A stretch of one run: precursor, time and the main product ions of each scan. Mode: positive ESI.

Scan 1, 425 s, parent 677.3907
133.0842 (416)
149.0657 (221)
177.1090 (433)
239.0856 (248)
245.1414 (203)
283.2656 (221)
309.2789 (221)
337.1054 (504)
338.1080 (849)
351.2179 (212)
365.1345 (999)
398.1770 (212)
465.3267 (230)
468.9965 (212)
557.4062 (884)
558.4047 (389)
559.3922 (239)
575.4062 (230)
576.4151 (389)
577.4241 (248)
590.7396 (203)
597.4549 (628)
598.4589 (407)
599.4674 (230)
626.9114 (318)
667.4275 (221)
675.4064 (239)
675.4573 (327)

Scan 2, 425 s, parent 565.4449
102.0680 (375)
146.0973 (350)
178.1122 (300)
203.1441 (300)
210.1142 (275)
211.0923 (237)
221.1341 (262)
265.1607 (262)
268.2029 (262)
285.2802 (250)
303.1476 (250)
311.2632 (237)
328.7780 (250)
337.2239 (300)
377.2249 (275)
386.2275 (237)
386.9781 (325)
421.2418 (312)
458.7796 (300)
472.2874 (262)
514.8751 (275)
517.3696 (262)
519.8597 (287)
545.7811 (275)
556.8975 (999)
557.4001 (774)
557.9007 (387)
558.3892 (250)

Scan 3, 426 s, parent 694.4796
117.0923 (97)
132.1031 (81)
189.0532 (93)
218.1464 (77)
221.1371 (89)
248.0981 (89)
250.8206 (109)
271.2604 (81)
281.2548 (81)
287.1773 (81)
313.2939 (97)
337.1032 (137)
365.1298 (77)
389.2890 (81)
430.0647 (85)
505.3333 (77)
548.1525 (81)
563.0735 (81)
597.4592 (205)
598.4824 (141)
614.4843 (999)
615.4850 (354)
616.4947 (109)
619.4402 (145)
648.9387 (93)
649.4195 (113)
688.4072 (81)
688.4751 (93)

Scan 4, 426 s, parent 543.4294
102.0807 (85)
133.0880 (192)
177.1087 (188)
197.2258 (85)
275.2258 (100)
296.2195 (171)
340.2243 (85)
350.7933 (96)
361.7507 (92)
376.2088 (117)
414.7545 (92)
417.3621 (107)
475.3385 (89)
492.3603 (146)
494.8410 (146)
495.3422 (124)
495.8420 (114)
497.3204 (128)
515.8500 (89)
526.3788 (153)
534.8854 (999)
535.0862 (85)
535.3894 (316)
535.8873 (149)
535.9973 (85)
537.3669 (370)
537.8621 (167)
541.8357 (85)

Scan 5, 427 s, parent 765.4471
92.8714 (164)
142.9330 (148)
190.1181 (211)
216.9969 (156)
239.0852 (148)
257.1607 (187)
265.0992 (164)
315.2854 (156)
463.8655 (156)
469.3523 (242)
507.6511 (195)
601.4301 (164)
618.9160 (148)
645.4518 (999)
646.4579 (437)
647.4687 (258)
649.9618 (156)
663.4636 (242)
664.4725 (351)
665.4815 (484)
666.4674 (148)
677.3464 (273)
685.5038 (281)
686.5125 (250)
723.4800 (148)
755.4515 (156)
763.4343 (148)
763.5331 (164)

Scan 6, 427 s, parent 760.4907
121.0974 (51)
157.1189 (46)
212.1335 (51)
265.1219 (46)
277.0978 (53)
301.2054 (46)
366.1276 (58)
397.2057 (60)
409.1895 (37)
427.2097 (48)
505.3289 (62)
529.2981 (44)
536.4070 (46)
549.4473 (44)
557.3929 (44)
645.4598 (65)
658.5188 (60)
659.5134 (48)
660.5198 (76)
663.2583 (44)
663.4652 (999)
664.4697 (374)
665.0926 (46)
665.4722 (74)
666.4750 (35)
738.0068 (44)
745.1317 (44)
757.5366 (48)

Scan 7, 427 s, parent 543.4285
161.1289 (191)
162.1172 (191)
175.1291 (291)
177.1100 (500)
215.2169 (183)
240.0598 (200)
305.7493 (200)
331.1759 (191)
427.2396 (225)
439.2706 (216)
470.1725 (208)
492.3594 (574)
494.2084 (183)
494.7832 (241)
494.8376 (999)
495.3385 (233)
497.3077 (183)
498.3810 (225)
498.8335 (208)
505.8651 (316)
527.3831 (183)
528.3926 (183)
534.8798 (416)
535.3859 (924)
535.8852 (208)
536.3884 (200)
537.8652 (583)
541.0074 (200)

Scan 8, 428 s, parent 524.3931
102.0686 (117)
133.0851 (171)
134.0917 (108)
135.1158 (117)
146.0925 (117)
177.1156 (189)
181.0428 (108)
221.1404 (167)
287.1806 (112)
297.2022 (126)
320.6847 (108)
350.2683 (117)
377.2074 (175)
393.7499 (108)
396.7579 (122)
414.7562 (198)
459.9001 (122)
472.8249 (131)
473.3268 (112)
475.8133 (144)
512.8710 (729)
513.3687 (518)
513.8727 (230)
515.3461 (427)
515.8479 (288)
521.3856 (999)
521.8863 (680)
522.3887 (563)

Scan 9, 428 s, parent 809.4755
117.0902 (196)
140.0478 (196)
227.1196 (186)
235.1595 (206)
239.0812 (186)
266.1684 (196)
269.1707 (206)
271.2614 (176)
281.1613 (265)
427.2012 (343)
446.7736 (215)
465.2623 (196)
470.3116 (450)
471.8985 (186)
521.1874 (255)
521.5506 (206)
567.3320 (186)
573.3621 (196)
685.4630 (255)
689.4807 (999)
690.4800 (519)
691.4756 (176)
707.4827 (196)
708.4966 (372)
708.5760 (186)
729.5290 (274)
765.4183 (186)
806.5442 (382)

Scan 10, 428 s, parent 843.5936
207.0533 (86)
264.9341 (86)
274.1910 (78)
281.2447 (78)
295.0776 (86)
309.1901 (86)
371.2544 (86)
427.2028 (78)
530.3481 (61)
551.2195 (82)
567.3320 (90)
682.3382 (78)
732.2495 (82)
746.5648 (999)
747.5632 (160)
748.5573 (119)
749.5811 (65)
751.3911 (78)
751.5203 (581)
751.9743 (82)
752.5267 (172)
754.9650 (127)
826.5187 (53)
841.3707 (65)
841.4922 (65)

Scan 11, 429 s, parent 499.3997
133.0844 (187)
177.0893 (64)
177.1108 (65)
199.1233 (43)
221.1394 (138)
254.1439 (45)
298.1719 (58)
349.7727 (45)
392.7516 (101)
393.2648 (52)
395.2222 (93)
421.1927 (79)
439.1993 (48)
441.2646 (57)
448.3378 (146)
448.8309 (55)
450.8128 (182)
451.3223 (131)
461.8313 (52)
490.8604 (999)
491.3581 (409)
491.8587 (194)
492.3546 (88)
493.3358 (191)
493.8363 (227)
494.3430 (124)
496.3387 (48)
497.3639 (124)

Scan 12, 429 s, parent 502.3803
133.0833 (213)
177.1090 (142)
178.1201 (71)
210.1199 (77)
221.1409 (128)
285.2757 (83)
317.6975 (83)
342.2000 (71)
349.7773 (113)
352.7471 (77)
359.2430 (169)
392.7421 (95)
404.7457 (83)
421.1901 (264)
439.2053 (116)
453.2898 (104)
457.2081 (86)
490.8583 (498)
491.3586 (483)
491.8582 (356)
492.3620 (119)
493.3363 (578)
493.8344 (326)
494.3313 (136)
499.3722 (999)
499.8741 (605)
500.3688 (157)
500.8740 (166)

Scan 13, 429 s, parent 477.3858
115.0382 (41)
116.1091 (39)
124.0823 (46)
133.0831 (74)
162.9841 (55)
239.1427 (42)
256.7813 (46)
285.2768 (69)
298.1627 (51)
349.7810 (44)
362.2307 (49)
362.7268 (65)
370.7307 (51)
370.7603 (42)
373.2153 (41)
374.2151 (62)
381.3161 (42)
404.2736 (51)
426.8464 (49)
428.8038 (102)
431.7856 (48)
457.1849 (65)
460.8215 (62)
468.8438 (999)
469.3463 (422)
471.3225 (411)
471.8250 (69)
472.3391 (49)

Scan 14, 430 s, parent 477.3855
117.0945 (52)
133.0854 (83)
199.1259 (38)
201.1654 (39)
285.2815 (69)
319.2410 (42)
329.3065 (73)
329.6980 (48)
349.7738 (38)
360.2361 (39)
362.2213 (52)
363.2271 (48)
370.7371 (137)
371.2344 (55)
371.7362 (53)
371.7881 (53)
373.2128 (147)
373.7181 (45)
460.3333 (87)
468.8463 (999)
469.3481 (512)
469.4273 (50)
469.8474 (248)
470.3534 (83)
470.8412 (56)
471.3215 (375)
471.8235 (196)
472.3253 (77)

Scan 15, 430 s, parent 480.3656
117.0936 (92)
133.0851 (241)
141.1582 (105)
160.9735 (102)
177.1133 (95)
181.0028 (102)
221.1378 (149)
286.2180 (102)
330.7606 (92)
333.1897 (92)
350.2797 (92)
352.2545 (132)
362.2231 (187)
370.7344 (309)
377.2226 (109)
418.7850 (99)
439.1606 (170)
460.8356 (92)
468.8442 (343)
468.9321 (99)
469.3441 (588)
469.8471 (622)
471.3226 (999)
471.8246 (330)
472.3256 (163)
477.3615 (469)
477.8637 (707)
478.3586 (316)

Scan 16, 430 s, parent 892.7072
133.0853 (427)
141.1630 (224)
175.1292 (236)
177.1195 (247)
182.1280 (269)
268.0109 (213)
309.1868 (213)
311.1266 (213)
337.0925 (247)
353.2179 (236)
366.1467 (236)
397.2420 (157)
485.2999 (191)
607.4943 (213)
617.3146 (213)
765.4738 (213)
795.5529 (191)
827.9431 (213)
875.6273 (999)
876.6428 (359)
877.6595 (224)

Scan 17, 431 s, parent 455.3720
124.0809 (59)
133.0856 (78)
141.1583 (31)
142.1189 (37)
149.1347 (33)
188.1033 (52)
197.2259 (47)
221.1396 (120)
298.1704 (49)
329.3012 (72)
340.2110 (46)
341.2007 (36)
348.7217 (91)
351.2001 (49)
351.7029 (37)
427.3081 (32)
435.2798 (36)
438.3200 (94)
445.0947 (32)
446.8330 (999)
447.2658 (37)
447.3344 (420)
447.8350 (113)
448.3257 (47)
449.3095 (217)
449.8115 (123)
450.3125 (60)

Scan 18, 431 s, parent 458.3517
115.9635 (82)
133.0848 (171)
177.1138 (162)
188.1059 (96)
232.1238 (145)
243.1488 (139)
285.2801 (287)
286.2064 (96)
296.1889 (139)
329.3073 (132)
340.2086 (165)
340.7134 (145)
349.2225 (178)
351.1992 (303)
351.7003 (105)
352.2504 (96)
437.2434 (92)
443.7409 (86)
446.8323 (455)
447.3329 (511)
447.8398 (125)
447.9262 (89)
448.3416 (145)
449.3116 (999)
449.8120 (392)
450.3161 (142)
455.3404 (221)
455.8483 (297)

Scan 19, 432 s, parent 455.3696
111.0706 (92)
133.0856 (175)
151.0970 (92)
175.0984 (80)
212.1508 (84)
221.1371 (99)
265.1607 (80)
269.2491 (84)
295.6882 (95)
339.7186 (88)
349.2171 (88)
351.1943 (153)
352.7546 (84)
385.7588 (103)
396.2750 (95)
410.2321 (99)
435.3810 (122)
438.3142 (92)
438.8259 (99)
439.3311 (84)
446.8328 (999)
447.3356 (431)
447.8317 (244)
449.3094 (610)
449.8121 (229)
450.8213 (88)
453.3205 (92)
453.3976 (95)

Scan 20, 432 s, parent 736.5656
168.1206 (807)
196.1161 (730)
253.1814 (769)
270.1306 (845)
271.1646 (845)
289.2417 (884)
293.1853 (884)
331.2095 (615)
389.2616 (769)
405.2180 (845)
447.2930 (500)
461.7953 (730)
506.3583 (500)
622.3682 (769)
663.1558 (769)
715.5710 (769)
733.5688 (999)
733.6171 (922)

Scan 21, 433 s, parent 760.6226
105.0344 (300)
133.0865 (537)
149.0996 (300)
163.0703 (237)
177.1131 (312)
179.1165 (250)
221.1358 (187)
265.1702 (262)
270.3102 (300)
285.2748 (237)
309.1900 (275)
330.3038 (225)
353.2176 (575)
368.1426 (237)
401.2653 (237)
405.2267 (200)
422.0948 (287)
505.1229 (300)
547.3341 (250)
584.3155 (237)
660.4191 (275)
743.5458 (999)
744.5510 (450)
745.5784 (375)
746.5646 (337)
757.4085 (237)

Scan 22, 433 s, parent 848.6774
107.9704 (372)
157.0963 (338)
171.1423 (321)
175.0911 (389)
177.1053 (338)
203.0646 (321)
311.2970 (660)
312.3002 (355)
329.3053 (338)
353.2127 (321)
365.1313 (254)
367.2200 (355)
374.3329 (338)
409.8131 (321)
433.2886 (288)
567.4407 (474)
667.3962 (321)
808.0079 (576)
809.0108 (271)
831.6072 (999)
832.5945 (321)
833.5929 (220)
845.5690 (372)

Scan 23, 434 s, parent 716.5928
115.1108 (318)
116.1134 (303)
117.0905 (409)
133.0867 (848)
146.0901 (348)
161.1163 (378)
172.1427 (394)
173.1561 (620)
174.1571 (333)
177.1028 (318)
177.1213 (348)
221.1362 (424)
233.1744 (348)
285.2782 (378)
286.1742 (378)
286.2717 (318)
295.1802 (318)
298.1560 (394)
337.0979 (409)
353.2253 (318)
362.0571 (363)
369.9762 (348)
504.3136 (469)
545.1544 (318)
549.3448 (409)
699.5240 (999)
700.5253 (439)
701.5259 (439)

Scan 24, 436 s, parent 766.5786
157.1165 (583)
207.1222 (638)
222.1229 (527)
243.1503 (527)
278.1031 (666)
287.1809 (638)
311.2881 (944)
341.2008 (666)
369.2235 (583)
465.1814 (611)
476.8963 (583)
479.7225 (527)
561.3958 (555)
762.5683 (555)
763.5994 (999)

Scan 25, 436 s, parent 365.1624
263.9063 (791)
301.1987 (999)
303.2344 (999)
308.6803 (916)

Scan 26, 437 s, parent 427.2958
111.1187 (76)
120.0887 (66)
133.0828 (114)
134.0871 (118)
149.0972 (97)
151.0956 (999)
152.1006 (66)
153.1026 (76)
197.1252 (90)
197.2257 (69)
213.1336 (76)
251.2395 (73)
285.2777 (66)
300.2950 (69)
321.2725 (76)
340.1656 (94)
344.2460 (73)
347.3147 (544)
348.3171 (312)
349.3270 (45)
353.2850 (66)
368.1961 (73)
427.2989 (59)

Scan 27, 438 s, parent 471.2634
130.0613 (370)
139.1130 (351)
141.1157 (999)
142.9423 (759)
161.0709 (592)
177.1159 (388)
193.1234 (351)
195.1260 (684)
196.1355 (370)
217.0115 (351)
276.9965 (351)
364.8428 (351)
389.2850 (370)
391.2745 (240)
391.3386 (407)
434.3384 (388)
448.0563 (388)
468.4713 (370)

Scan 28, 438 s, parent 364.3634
76.0426 (692)
105.0345 (512)
151.0960 (615)
152.0981 (538)
219.0576 (538)
243.1036 (538)
285.2825 (538)
301.0845 (487)
307.2216 (640)
347.3172 (999)
348.3137 (487)

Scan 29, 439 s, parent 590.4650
102.0625 (512)
107.9662 (463)
133.0874 (609)
159.1212 (463)
177.1131 (463)
184.0809 (633)
227.1373 (560)
244.1181 (512)
245.1442 (682)
284.2767 (658)
287.1871 (463)
291.0680 (512)
369.3030 (487)
373.1873 (585)
374.2286 (341)
415.2684 (463)
449.2477 (512)
453.8738 (536)
465.2205 (365)
481.8271 (536)
520.1526 (512)
570.4471 (999)
587.3757 (633)
587.4653 (707)
587.8896 (902)

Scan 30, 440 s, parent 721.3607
105.0325 (298)
117.0965 (283)
127.0720 (343)
133.0988 (298)
168.1256 (343)
177.0913 (999)
177.1131 (447)
179.0978 (283)
199.1344 (358)
204.0813 (343)
206.1472 (387)
293.1237 (328)
312.3091 (328)
365.1336 (954)
378.2023 (566)
384.1863 (656)
400.1865 (313)
423.1941 (283)
471.2462 (283)
483.2684 (298)
509.3631 (313)
586.8506 (283)
622.9281 (328)
715.4374 (358)

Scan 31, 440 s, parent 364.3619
104.0505 (99)
105.0323 (175)
135.0556 (118)
151.0960 (440)
175.0527 (95)
176.0600 (95)
177.0714 (142)
178.0758 (156)
179.0991 (80)
202.0657 (95)
203.0712 (317)
204.0783 (488)
205.0841 (218)
206.0742 (104)
207.0961 (99)
232.0761 (999)
233.0710 (251)
243.1071 (85)
250.0837 (663)
251.0928 (90)
252.0862 (85)
305.1618 (95)
318.9814 (109)
320.2965 (95)
342.0526 (104)
342.1777 (104)
347.3215 (104)
348.2653 (99)

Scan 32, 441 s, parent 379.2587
142.9757 (82)
176.0565 (86)
177.0736 (82)
178.0618 (78)
182.0957 (102)
195.0789 (90)
197.1168 (82)
203.0793 (57)
204.0811 (213)
205.0862 (65)
206.0892 (61)
227.2034 (82)
232.0758 (299)
233.0705 (70)
249.0604 (119)
250.0867 (999)
251.0918 (246)
329.2719 (86)
334.1557 (61)
335.1787 (86)
354.9724 (102)

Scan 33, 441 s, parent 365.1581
105.0344 (549)
151.0969 (999)
203.0716 (500)
232.0711 (899)
243.1067 (599)
251.0872 (574)
252.2016 (524)
318.1938 (475)
347.3160 (450)

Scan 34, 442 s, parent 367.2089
151.0936 (72)
243.0993 (88)
265.2610 (66)
283.1049 (63)
310.2258 (60)
337.6584 (82)
364.7061 (66)
365.1367 (999)
365.1970 (53)

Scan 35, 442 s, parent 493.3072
133.0848 (126)
177.1142 (95)
221.1404 (120)
241.2503 (37)
283.1753 (178)
283.2650 (39)
285.2809 (110)
303.1891 (31)
329.3086 (58)
391.3411 (70)
413.3233 (607)
414.3221 (278)
435.3720 (40)
479.3936 (999)
480.3964 (72)

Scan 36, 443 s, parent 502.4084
131.0700 (759)
141.1166 (639)
179.1006 (759)
191.1035 (839)
207.0991 (839)
231.9268 (799)
240.2416 (879)
241.1515 (879)
252.1795 (879)
284.2595 (719)
292.0833 (879)
368.2534 (879)
405.3660 (799)
420.1700 (719)
433.2163 (759)
438.1669 (599)
461.1888 (799)
485.3138 (799)
487.8382 (999)

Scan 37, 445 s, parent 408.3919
127.1460 (101)
133.0860 (152)
135.1019 (89)
151.0943 (110)
173.9995 (101)
177.1171 (80)
195.1208 (835)
196.1245 (55)
197.1362 (97)
197.2259 (67)
200.1344 (89)
251.0503 (97)
270.9871 (80)
285.2785 (240)
369.3795 (84)
391.3418 (999)
392.3458 (350)
393.3462 (76)
405.2576 (80)

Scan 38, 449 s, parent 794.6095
169.0811 (466)
177.1030 (422)
178.0912 (466)
243.1442 (622)
265.1610 (444)
337.1038 (466)
365.1447 (666)
442.2447 (400)
481.2742 (511)
559.2896 (999)
571.3937 (488)
790.6243 (355)
792.5143 (311)

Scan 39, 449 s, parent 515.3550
105.0346 (44)
124.0803 (50)
133.0841 (109)
145.0948 (54)
151.0947 (44)
173.1486 (44)
177.1106 (103)
193.0878 (54)
197.2254 (73)
200.1518 (42)
239.1504 (168)
241.2511 (69)
243.2559 (44)
295.6966 (44)
304.2776 (48)
309.2749 (73)
348.3151 (69)
357.2202 (48)
371.2205 (48)
429.2946 (44)
435.2304 (48)
435.3682 (999)
436.3723 (270)
437.3799 (105)
453.8453 (44)
495.1555 (46)
513.3538 (94)
515.3582 (92)

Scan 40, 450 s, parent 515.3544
105.0712 (102)
133.0874 (149)
164.0826 (106)
170.0156 (89)
177.0911 (234)
177.1143 (145)
178.0979 (111)
191.0816 (89)
193.0268 (98)
207.1822 (94)
208.0847 (94)
221.1415 (153)
239.1503 (480)
240.1514 (128)
241.2492 (89)
285.2535 (102)
309.2893 (128)
320.7028 (89)
329.3044 (145)
345.2412 (89)
357.3477 (111)
366.8814 (98)
371.2542 (132)
435.3680 (999)
436.3739 (485)
437.3438 (89)
513.3563 (145)
515.3567 (208)

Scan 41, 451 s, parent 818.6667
99.0799 (478)
157.1213 (434)
175.1318 (478)
177.1120 (304)
211.2339 (434)
221.1303 (478)
233.0636 (413)
241.1114 (456)
311.2112 (391)
343.3206 (369)
365.1354 (565)
441.2293 (478)
494.1821 (413)
500.2779 (456)
559.3245 (434)
560.3500 (456)
603.3357 (586)
637.3065 (434)
655.3253 (630)
669.7615 (543)
721.4386 (500)
721.5187 (521)
736.2525 (586)
765.4902 (413)
801.5977 (999)
802.6050 (521)
815.4960 (652)
816.4501 (456)

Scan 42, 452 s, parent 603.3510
107.0861 (370)
139.0731 (370)
155.1464 (370)
177.0498 (388)
177.1160 (425)
221.0721 (407)
224.1601 (573)
227.1286 (462)
239.0844 (666)
239.1059 (407)
240.1122 (425)
244.1246 (370)
265.0944 (481)
287.1470 (388)
309.1147 (351)
310.2749 (388)
319.1699 (351)
320.2293 (407)
415.6782 (407)
479.3319 (462)
483.3728 (407)
521.1876 (388)
523.6278 (388)
524.4484 (999)
525.4531 (740)
526.5298 (462)
579.4242 (444)
593.4198 (407)

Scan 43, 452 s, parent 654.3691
117.0945 (58)
141.0638 (60)
147.1156 (58)
159.1389 (58)
163.0208 (63)
164.0163 (66)
175.0135 (52)
181.0215 (66)
221.0360 (79)
221.1342 (58)
227.0498 (84)
239.0479 (129)
260.9949 (52)
279.2346 (66)
296.1103 (52)
298.1766 (52)
337.0245 (357)
337.1036 (113)
337.2458 (52)
338.0260 (110)
393.0876 (170)
395.0807 (55)
470.1255 (58)
545.1125 (63)
581.2477 (173)
637.3041 (999)
638.3086 (579)
639.3110 (191)

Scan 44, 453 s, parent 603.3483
117.0936 (172)
133.0851 (179)
142.9374 (320)
151.0325 (250)
174.1283 (148)
177.1108 (172)
186.1234 (218)
188.1032 (172)
195.0541 (172)
199.9716 (172)
208.1019 (148)
214.8760 (148)
221.1390 (281)
249.8676 (156)
265.1036 (289)
267.1556 (195)
283.1219 (148)
299.7512 (203)
303.2257 (172)
342.2334 (179)
361.7396 (172)
365.1300 (242)
456.2411 (172)
479.3974 (164)
497.2234 (211)
523.4201 (304)
524.4540 (999)
527.3288 (179)

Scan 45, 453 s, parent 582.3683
177.1081 (37)
226.2068 (37)
243.2185 (36)
255.2324 (43)
309.6800 (47)
331.0098 (41)
358.7133 (39)
436.7785 (41)
480.3976 (39)
501.3784 (999)
502.3794 (283)
503.3843 (101)

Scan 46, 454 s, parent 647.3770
133.0878 (367)
137.1293 (179)
142.9401 (401)
188.0999 (171)
195.0611 (188)
233.1718 (333)
237.0669 (179)
240.0844 (171)
254.1345 (171)
265.1043 (239)
283.0482 (179)
283.1218 (188)
331.1725 (307)
337.1060 (999)
365.1354 (179)
523.4277 (196)
524.5564 (188)
527.1003 (196)
527.3910 (973)
528.3945 (504)
529.4001 (401)
543.3898 (290)
567.4617 (179)
568.4786 (649)
569.4783 (213)
601.4380 (188)
605.2960 (179)
645.3036 (179)

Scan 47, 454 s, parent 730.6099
133.0830 (370)
174.1440 (481)
180.1345 (389)
211.9743 (352)
221.1395 (370)
243.1409 (444)
277.2216 (426)
294.2075 (370)
299.2880 (278)
309.1852 (426)
337.1028 (315)
343.3169 (370)
395.2625 (444)
405.2740 (370)
413.2093 (352)
483.3651 (389)
509.3188 (370)
535.3163 (352)
597.3250 (370)
633.4554 (907)
634.4425 (518)
647.3374 (518)
680.9474 (463)
683.8454 (407)
713.5360 (999)
714.5526 (296)
725.9902 (370)
728.0380 (352)

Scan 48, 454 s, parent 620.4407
158.0173 (66)
233.0667 (85)
285.2836 (63)
301.0984 (69)
327.1938 (66)
329.3193 (41)
337.1071 (106)
362.8141 (69)
457.6689 (63)
481.7623 (63)
523.4214 (470)
524.4217 (232)
525.4408 (72)
540.4476 (999)
541.4458 (370)
542.4511 (144)
545.3965 (41)
570.9084 (72)
618.9210 (75)

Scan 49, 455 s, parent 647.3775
102.0705 (180)
133.0843 (186)
142.9351 (279)
177.1124 (197)
207.1275 (174)
221.0762 (174)
221.1398 (163)
239.0867 (227)
243.1250 (197)
250.2256 (215)
265.0966 (227)
265.1651 (134)
270.7122 (134)
337.1000 (476)
347.2545 (157)
407.2812 (134)
483.3677 (319)
527.3915 (999)
528.3899 (319)
529.4164 (209)
543.3844 (273)
559.3192 (134)
567.3816 (134)
567.4415 (244)
568.4667 (302)
604.3516 (157)
609.4208 (203)
643.5264 (197)

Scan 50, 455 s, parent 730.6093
133.0851 (202)
189.1268 (202)
199.1203 (202)
219.1163 (231)
234.1421 (182)
283.1750 (211)
287.1803 (202)
298.3033 (221)
299.2896 (182)
307.2213 (192)
343.3187 (259)
367.1474 (202)
415.2360 (192)
421.7393 (211)
494.7474 (211)
503.3102 (231)
507.0146 (192)
528.4059 (192)
633.4547 (999)
634.4506 (384)
635.4617 (365)
694.7590 (221)
713.5366 (461)
714.5504 (279)
715.5490 (221)
725.0254 (202)
727.3160 (317)
727.6616 (240)

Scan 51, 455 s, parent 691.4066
102.0665 (244)
111.1144 (290)
114.0933 (232)
117.0879 (290)
127.1460 (244)
132.9865 (256)
221.1442 (290)
239.0823 (256)
243.1139 (267)
255.2637 (267)
257.1604 (360)
274.1809 (256)
298.8185 (256)
324.7166 (244)
329.1959 (302)
353.2162 (244)
395.7207 (279)
413.3179 (302)
571.4171 (999)
572.4214 (883)
574.3380 (244)
588.4122 (302)
589.4256 (256)
641.9067 (279)
668.4185 (290)
680.9568 (407)
681.0043 (244)
689.4883 (383)

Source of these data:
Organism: Homo sapiens
MS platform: maXis
Material: skin swab
Study: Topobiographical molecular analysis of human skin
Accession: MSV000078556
